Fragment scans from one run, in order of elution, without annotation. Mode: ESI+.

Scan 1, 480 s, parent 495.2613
n;Product m/z;height
1;495.261;999
2;439.199;705
3;383.134;356
4;440.202;194
5;327.072;128
6;384.138;73
7;89.061;50
8;441.203;31
9;133.086;31
10;493.327;29

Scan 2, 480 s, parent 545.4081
n;Product m/z;height
1;545.408;999
2;337.108;45
3;289.258;11
4;383.297;10
5;133.088;9
6;543.383;8
7;233.081;7
8;333.283;6
9;121.067;6
10;359.213;6

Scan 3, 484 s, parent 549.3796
n;Product m/z;height
1;549.381;999
2;546.408;128
3;337.107;93
4;547.365;67
5;115.077;18
6;338.106;16
7;233.083;12
8;545.412;8
9;421.218;8
10;547.277;8

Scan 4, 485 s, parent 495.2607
n;Product m/z;height
1;495.261;999
2;493.334;510
3;439.197;341
4;440.199;87
5;383.133;72
6;251.034;26

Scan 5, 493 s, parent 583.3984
n;Product m/z;height
1;583.396;999
2;262.998;82
3;180.991;66
4;264.000;55
5;581.397;47
6;323.077;44
7;235.001;38
8;447.297;34
9;117.092;33
10;277.071;30

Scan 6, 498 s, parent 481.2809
n;Product m/z;height
1;481.280;999
2;479.264;473
3;423.200;170
4;425.212;77
5;479.333;57
6;163.075;46
7;135.117;38
8;156.103;38
9;123.118;36

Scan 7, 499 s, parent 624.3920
n;Product m/z;height
1;622.033;999
2;540.010;111
3;262.997;45
4;477.992;42

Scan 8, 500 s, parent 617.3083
n;Product m/z;height
1;617.310;999
2;540.010;450
3;561.248;217
4;477.990;189
5;558.022;171
6;431.112;143
7;614.434;139
8;455.992;130
9;615.438;126
10;475.997;111

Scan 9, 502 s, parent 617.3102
n;Product m/z;height
1;617.310;999
2;315.098;291
3;269.138;242
4;259.036;159
5;179.069;130
6;389.173;126
7;540.010;117
8;561.248;115
9;275.031;67
10;543.236;62

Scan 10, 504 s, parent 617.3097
n;Product m/z;height
1;617.310;999
2;315.100;357
3;269.139;257
4;540.011;157
5;389.172;155
6;259.036;143
7;179.070;130
8;561.247;125
9;331.093;74
10;275.032;73

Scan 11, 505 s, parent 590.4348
n;Product m/z;height
1;587.417;999
2;588.419;465
3;117.092;141
4;108.087;125
5;87.046;112
6;180.992;108
7;209.057;94
8;175.135;88
9;157.125;62
10;99.080;42

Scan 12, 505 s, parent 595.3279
n;Product m/z;height
1;180.991;999
2;199.002;188
3;99.010;181
4;162.980;152
5;152.997;149
6;155.072;141
7;262.997;118
8;237.056;105
9;409.131;80
10;173.083;75

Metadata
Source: Homo sapiens
Acquired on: maXis
Preparation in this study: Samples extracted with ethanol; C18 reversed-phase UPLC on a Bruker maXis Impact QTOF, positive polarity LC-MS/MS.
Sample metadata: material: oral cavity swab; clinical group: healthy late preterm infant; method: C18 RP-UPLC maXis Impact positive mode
